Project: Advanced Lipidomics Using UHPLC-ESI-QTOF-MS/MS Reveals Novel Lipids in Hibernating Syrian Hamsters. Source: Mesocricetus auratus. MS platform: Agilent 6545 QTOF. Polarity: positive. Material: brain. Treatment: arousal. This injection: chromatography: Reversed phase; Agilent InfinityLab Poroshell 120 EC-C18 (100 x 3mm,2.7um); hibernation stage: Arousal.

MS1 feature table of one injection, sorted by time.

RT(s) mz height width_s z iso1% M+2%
574 779.603 6.7e2 17 - - -
574 780.606 6.5e2 8 - - -
575 826.606 1.4e3 17 1 49 -
575 759.522 1.3e3 19 - - -
575 949.545 8.0e2 17 1 73 -
575 754.617 7.2e2 10 - - -
575 400.345 5.7e2 6 - - -
575 1012.507 5.6e2 5 - - -
575 659.513 5.5e2 7 - - -
575 1028.573 5.2e2 11 - - -
575 605.549 5.1e2 9 - - -
575 972.563 5.0e2 8 - - -
576 834.523 2.1e3 39 1 52 -
576 856.504 1.2e3 48 1 53 -
576 1546.169 1.2e3 20 1 83 -
576 801.564 9.4e2 12 1 59 -
576 938.511 6.9e2 43 - - -
577 680.480 4.7e3 13 1 50 14
577 765.580 2.9e3 10 - - -
577 753.564 2.0e3 11 - - -
577 748.525 1.9e3 11 1 54 -
577 701.410 1.3e3 11 1 59 -
577 770.507 7.6e2 10 - - -
578 816.572 4.1e3 8 - - -
578 1552.130 3.6e3 10 1 96 48
578 810.045 9.6e2 10 - - -
578 789.559 6.4e2 11 - - -
579 737.539 3.3e3 12 - - -
579 708.511 1.4e3 12 1 53 -
579 570.545 6.3e2 9 - - -
579 433.285 5.5e2 26 - - -
580 804.621 1.3e3 13 1 65 -
580 1574.113 1.1e3 10 1 90 55
580 171.156 6.4e2 12 - - -
581 1596.093 1.1e3 9 1 87 69
581 821.596 8.6e2 9 - - -
581 784.524 7.9e2 9 1 78 -
581 1016.517 6.2e2 11 1 85 -
581 1548.186 5.7e2 10 - - -
581 344.299 5.2e2 7 - - -
582 838.535 3.2e3 18 - - -
582 1584.098 2.9e3 9 1 102 61
582 1606.081 1.3e3 9 1 90 57
582 876.510 1.3e3 10 1 62 -
582 944.516 1.3e3 14 1 56 -
582 1650.045 1.1e3 7 1 101 63
582 921.496 1.1e3 11 1 50 -
582 1628.062 1.0e3 7 1 100 59
582 796.077 8.8e2 12 - - -
582 798.599 7.9e2 12 1 77 -
582 585.445 7.2e2 49 - - -
582 852.494 6.9e2 12 1 67 -
582 904.016 5.5e2 8 - - -
583 918.521 3.7e3 12 1 56 23
583 804.666 2.8e3 9 1 46 -
583 738.542 2.2e3 22 - - -
583 878.506 2.1e3 12 1 47 -
583 830.510 2.1e3 10 1 50 22
583 1024.465 2.0e3 14 1 58 -
583 924.581 1.4e3 12 - - -
583 823.646 1.4e3 12 - - -
583 934.509 1.3e3 12 1 50 -
583 1578.146 1.0e3 11 1 113 60
583 1000.522 7.3e2 10 - - -
583 409.372 6.2e2 34 - - -
583 389.397 5.5e2 24 - - -
583 823.052 5.3e2 6 - - -
584 429.289 4.0e3 15 1 28 -
584 800.660 3.6e3 11 1 51 19
584 457.321 3.0e3 16 1 33 -
584 746.613 2.6e3 12 1 64 -
584 415.274 1.4e3 16 - - -
584 651.534 5.9e2 6 - - -
584 958.512 5.2e2 16 - - -
584 1032.511 5.0e2 8 - - -
585 423.337 4.3e3 15 1 29 -
585 782.650 3.5e3 7 1 62 22
585 727.581 8.0e2 13 - - -
585 894.476 7.3e2 14 - - -
585 465.387 6.5e2 14 - - -
586 443.305 4.4e3 15 1 34 -
586 732.592 2.1e3 14 - - -
586 437.352 1.8e3 15 - - -
586 893.560 1.2e3 14 1 67 -
586 741.600 1.1e3 23 1 58 -
586 711.538 7.2e2 7 - - -
586 866.541 6.5e2 8 - - -
586 208.133 5.8e2 39 - - -
586 471.323 5.6e2 12 - - -
586 974.509 5.2e2 9 - - -
587 950.596 2.7e3 10 1 57 25
587 598.588 1.4e3 10 1 38 -
587 916.580 1.4e3 16 - - -
587 421.361 7.8e2 56 - - -
587 383.269 7.8e2 14 - - -
587 925.584 7.5e2 10 - - -
587 1510.083 6.7e2 11 1 80 -
587 345.232 5.8e2 11 - - -
587 954.540 5.8e2 9 - - -
587 400.292 5.6e2 27 - - -
588 178.132 6.3e2 7 - - -
588 540.533 6.0e2 7 - - -
588 621.520 5.7e2 62 - - -
588 416.277 5.3e2 9 - - -
588 926.785 5.2e2 15 - - -
589 762.502 4.0e3 11 1 44 14
589 796.573 2.4e3 19 1 21 -
589 733.595 1.2e3 11 - - -
589 739.545 9.5e2 16 - - -
589 1032.599 7.2e2 9 - - -
589 515.347 6.0e2 14 - - -
589 950.449 6.0e2 12 - - -
589 804.490 5.9e2 24 - - -
590 848.558 1.3e3 12 1 54 -
590 844.506 9.0e2 12 1 72 -
590 221.117 7.2e2 35 - - -
590 357.147 5.6e2 23 - - -
591 813.674 1.0e3 11 - - -
591 917.568 1.0e3 19 1 65 -
591 839.553 8.9e2 28 - - -
591 652.411 5.5e2 26 - - -
592 817.572 2.3e3 35 - - -
592 754.617 9.0e2 11 - - -
592 874.571 7.0e2 13 - - -
592 202.217 6.4e2 15 - - -
592 863.552 5.1e2 16 - - -
593 914.585 2.4e3 12 1 49 -
593 568.334 9.5e2 11 - - -
593 940.580 8.5e2 14 1 65 -
593 1020.528 7.7e2 11 - - -
593 211.143 6.0e2 21 - - -
593 884.539 5.1e2 14 - - -
594 616.466 5.1e2 23 - - -
595 978.540 6.5e2 10 - - -
595 465.330 5.5e2 7 - - -
595 386.381 5.2e2 10 - - -
595 242.977 5.0e2 14 - - -
596 316.234 7.9e2 94 - - -
596 336.310 5.4e2 27 - - -
597 250.144 1.0e3 32 - - -
597 393.297 6.8e2 16 - - -
597 192.138 5.9e2 17 - - -
597 689.525 5.8e2 20 - - -
597 794.506 5.7e2 7 - - -
597 770.507 5.3e2 11 - - -
597 206.913 5.1e2 14 - - -
597 700.566 5.0e2 22 - - -
598 538.538 5.8e2 21 - - -
598 202.180 5.1e2 4 - - -
599 726.543 4.5e3 12 1 48 16
599 595.588 3.8e3 23 1 43 12
599 780.595 1.7e3 12 1 60 -
599 539.398 1.1e3 21 - - -
599 740.604 8.7e2 10 - - -
599 100.112 6.2e2 21 - - -
599 170.998 5.9e2 25 - - -
600 400.344 7.4e2 53 - - -
600 152.144 5.8e2 24 - - -
600 133.086 5.1e2 20 - - -
600 252.124 5.0e2 23 - - -
601 550.628 3.9e3 20 1 45 -
601 148.954 7.9e2 16 - - -
601 268.998 6.1e2 26 - - -
601 210.196 5.8e2 23 - - -
601 749.528 5.6e2 11 - - -
601 269.035 5.3e2 12 - - -
601 240.153 5.0e2 23 - - -
603 859.601 7.6e2 15 - - -
603 230.957 5.9e2 22 - - -
604 537.535 1.4e3 29 - - -
604 553.369 1.3e3 19 1 34 -
604 1058.469 5.2e2 11 - - -
605 870.520 1.8e3 14 1 48 -
605 103.955 7.1e2 16 - - -
605 658.538 7.0e2 10 - - -
605 466.367 5.3e2 12 - - -
606 976.465 1.3e3 12 1 54 -
606 873.493 7.4e2 10 - - -
606 684.203 6.0e2 13 - - -
606 839.624 5.9e2 17 - - -
606 603.533 5.2e2 10 - - -
607 830.506 1.4e3 9 1 57 -
607 566.427 5.3e2 15 - - -
607 465.331 5.2e2 28 - - -
607 149.100 5.1e2 21 - - -
608 254.139 7.3e2 53 - - -
608 370.386 5.8e2 22 - - -
608 682.633 5.6e2 12 - - -
608 172.096 5.5e2 24 - - -
608 699.562 5.1e2 16 - - -
609 516.416 3.8e3 26 1 29 -
609 178.124 9.3e2 41 - - -
609 838.689 6.3e2 19 - - -
609 462.291 5.4e2 13 - - -
609 1579.047 5.1e2 4 - - -
610 806.640 1.7e3 17 - - -
610 858.598 1.5e3 14 - - -
610 1534.079 7.5e2 6 1 84 -
610 853.512 6.8e2 13 - - -
611 738.544 3.5e3 11 1 45 -
611 755.608 2.9e3 23 1 54 -
611 1000.464 2.4e3 15 1 53 -
611 777.647 1.9e3 11 1 53 -
611 773.624 1.7e3 10 - - -
611 714.542 1.4e3 17 1 54 -
611 1512.098 1.4e3 9 1 93 50
611 424.339 1.3e3 12 - - -
611 737.551 1.1e3 14 - - -
611 760.526 9.6e2 11 - - -
611 782.508 6.9e2 13 - - -
611 934.510 5.6e2 11 - - -
611 319.283 5.5e2 22 - - -
611 338.255 5.3e2 25 - - -
611 251.186 5.2e2 15 - - -
612 457.321 4.3e3 12 1 31 11
612 437.352 2.6e3 12 - - -
612 1536.097 2.5e3 9 1 99 42
612 599.460 1.4e3 25 - - -
612 792.621 1.4e3 12 1 59 102
612 1558.079 1.3e3 9 1 73 39
612 920.515 1.3e3 14 - - -
612 897.498 1.2e3 14 1 52 -
612 798.539 1.1e3 16 - - -
612 1580.062 9.9e2 9 1 91 -
612 534.524 8.9e2 8 - - -
612 870.477 8.6e2 13 1 50 -
612 605.454 8.2e2 27 1 55 -
612 830.681 6.7e2 4 - - -
612 175.119 5.6e2 29 - - -
613 894.520 3.9e3 13 1 51 -
613 164.128 1.6e3 128 - - -
613 574.514 1.4e3 7 1 46 -
613 552.535 1.1e3 11 - - -
613 828.504 8.6e2 18 - - -
613 824.555 8.4e2 6 - - -
613 627.534 8.1e2 14 1 65 -
613 1602.045 7.8e2 8 1 113 -
613 471.322 7.5e2 13 - - -
613 992.518 6.5e2 16 1 64 -
613 772.623 6.5e2 23 - - -
613 976.523 6.4e2 12 1 62 -
613 449.394 6.2e2 44 - - -
613 457.410 5.7e2 53 - - -
613 1207.782 5.6e2 7 - - -
613 729.526 5.5e2 9 - - -
614 870.667 2.5e3 13 1 58 22
614 784.665 2.2e3 13 1 62 -
614 834.605 1.9e3 14 - - -
614 415.274 1.9e3 12 1 35 -
614 852.509 1.4e3 14 - - -
614 806.508 1.4e3 9 1 56 -
614 807.645 8.6e2 19 - - -
614 908.585 7.1e2 11 - - -
614 559.377 5.9e2 17 - - -
615 854.506 2.0e3 14 1 57 -
615 910.509 1.2e3 16 1 51 -
615 1082.468 7.4e2 17 - - -
615 921.518 6.9e2 12 - - -
615 383.269 6.7e2 16 - - -
615 864.624 6.6e2 12 - - -
615 872.629 5.9e2 10 - - -
615 979.498 5.0e2 16 - - -
616 792.671 4.1e3 12 1 51 21
616 776.559 3.9e3 15 1 54 16
616 515.347 7.7e2 18 - - -
616 192.138 5.6e2 13 - - -
617 890.638 4.2e3 12 1 47 20
617 934.602 3.8e3 13 1 63 20
617 774.541 2.1e3 18 1 52 -
617 1016.604 9.9e2 14 1 70 -
617 287.207 8.8e2 114 - - -
617 767.603 8.5e2 19 - - -
617 713.532 6.7e2 11 - - -
617 539.514 5.6e2 44 - - -
618 814.622 1.3e3 22 - - -
618 727.582 7.8e2 11 - - -
618 799.544 6.2e2 15 - - -
618 258.181 5.8e2 100 - - -
618 559.430 5.7e2 34 - - -
618 820.523 5.5e2 13 - - -
619 132.102 7.0e2 20 - - -
619 624.603 6.9e2 22 - - -
620 796.522 1.0e3 19 1 52 -
621 252.123 5.3e2 6 - - -
622 813.619 4.3e3 19 - - -
625 309.227 9.6e2 10 - - -
627 130.086 6.5e2 38 - - -
627 659.514 5.4e2 77 - - -
627 765.567 5.1e2 9 - - -
627 361.223 5.1e2 35 - - -
629 148.954 1.1e3 38 - - -
629 740.554 6.9e2 30 - - -
630 714.586 9.6e2 23 - - -
631 129.109 6.7e2 91 - - -
631 824.615 6.0e2 9 - - -
632 188.968 1.1e3 39 - - -
632 206.914 7.4e2 42 - - -
632 242.977 6.4e2 50 - - -
632 413.266 6.4e2 74 - - -
632 190.126 6.0e2 40 - - -
632 819.608 5.2e2 12 - - -
633 241.039 6.2e2 53 - - -
633 202.180 5.8e2 55 - - -
633 185.013 5.6e2 26 - - -
633 166.086 5.4e2 37 - - -
634 498.401 5.1e2 38 - - -
635 313.274 9.9e2 18 - - -
635 338.255 6.9e2 52 - - -
635 755.557 6.7e2 10 - - -
635 100.112 6.6e2 60 - - -
635 759.635 6.4e2 28 - - -
635 393.297 6.2e2 57 - - -
635 132.139 6.0e2 16 - - -
636 824.658 2.1e3 12 1 62 22
636 228.178 9.6e2 68 - - -
636 818.602 8.0e2 11 - - -
636 640.621 6.1e2 10 - - -
636 433.285 5.5e2 69 - - -
636 269.034 5.4e2 40 - - -
637 926.596 1.4e3 9 1 58 -
637 848.617 7.6e2 13 - - -
637 551.503 7.5e2 13 1 52 -
637 790.620 5.4e2 14 - - -
637 232.930 5.0e2 40 - - -
638 131.006 5.2e2 36 - - -
639 103.955 6.5e2 56 - - -
639 135.044 5.9e2 95 - - -
640 764.597 9.6e2 12 1 46 -
640 742.618 8.6e2 13 1 74 -
640 842.588 5.5e2 39 - - -
641 828.692 2.1e3 12 1 61 26
641 850.673 9.6e2 11 1 59 -
641 221.117 7.4e2 36 - - -
641 952.612 6.5e2 12 1 64 -
641 228.984 5.8e2 59 - - -
641 358.367 5.5e2 16 - - -
641 252.123 5.2e2 28 - - -
642 198.993 1.2e3 42 - - -
642 230.957 9.3e2 53 - - -
642 165.055 8.8e2 106 - - -
642 726.542 6.5e2 12 1 73 -
643 178.124 9.0e2 12 - - -
643 176.139 8.8e2 100 - - -
644 190.941 2.1e3 46 - - -
644 336.311 7.3e2 3 - - -
644 337.146 5.8e2 51 - - -
646 106.966 1.6e3 62 - - -
646 636.603 1.4e3 15 1 50 32
646 797.585 9.4e2 16 - - -
646 149.100 6.5e2 39 - - -
646 626.659 5.0e2 11 - - -
647 766.571 7.3e2 11 - - -
647 206.912 6.3e2 15 - - -
648 358.207 5.2e2 21 - - -
649 796.582 2.0e3 18 - - -
649 777.608 8.7e2 9 - - -
649 286.232 7.8e2 89 - - -
649 170.998 7.2e2 43 - - -
649 202.962 7.0e2 46 - - -
649 300.289 5.0e2 24 - - -
650 796.523 3.4e3 12 1 58 -
650 878.525 1.2e3 12 1 42 -
650 164.924 1.1e3 45 - - -
650 984.471 7.9e2 12 1 53 -
650 273.184 5.6e2 48 - - -
650 838.510 5.1e2 21 - - -
651 238.093 7.9e2 119 - - -
651 633.582 5.7e2 13 - - -
652 676.527 1.7e3 11 1 43 -
652 742.573 7.8e2 18 - - -
652 339.290 7.6e2 13 - - -
652 252.159 5.2e2 27 - - -
653 172.097 7.3e2 36 - - -
653 186.912 6.9e2 17 - - -
653 595.531 5.8e2 19 - - -
654 168.149 5.3e2 15 - - -
655 208.133 5.6e2 44 - - -
655 814.538 5.0e2 29 - - -
657 1008.469 1.8e3 11 1 56 -
657 778.640 8.2e2 10 - - -
657 797.625 6.5e2 15 - - -
657 361.223 5.3e2 12 - - -
658 862.515 1.1e3 14 1 54 -
658 905.503 8.4e2 11 1 43 -
658 928.518 7.7e2 14 1 46 -
658 577.518 5.7e2 12 - - -
659 815.635 3.9e3 13 1 53 20
659 902.525 2.5e3 12 1 52 -
659 254.138 8.6e2 41 - - -
659 918.514 6.7e2 10 - - -
659 138.091 5.8e2 22 - - -
659 455.348 5.7e2 49 - - -
659 318.279 5.1e2 41 - - -
659 744.551 4.9e2 7 - - -
660 169.133 7.3e2 58 - - -
660 371.162 6.6e2 92 - - -
660 814.518 6.5e2 13 - - -
660 400.292 6.4e2 64 - - -
660 878.482 6.0e2 9 - - -
660 345.232 5.8e2 51 - - -
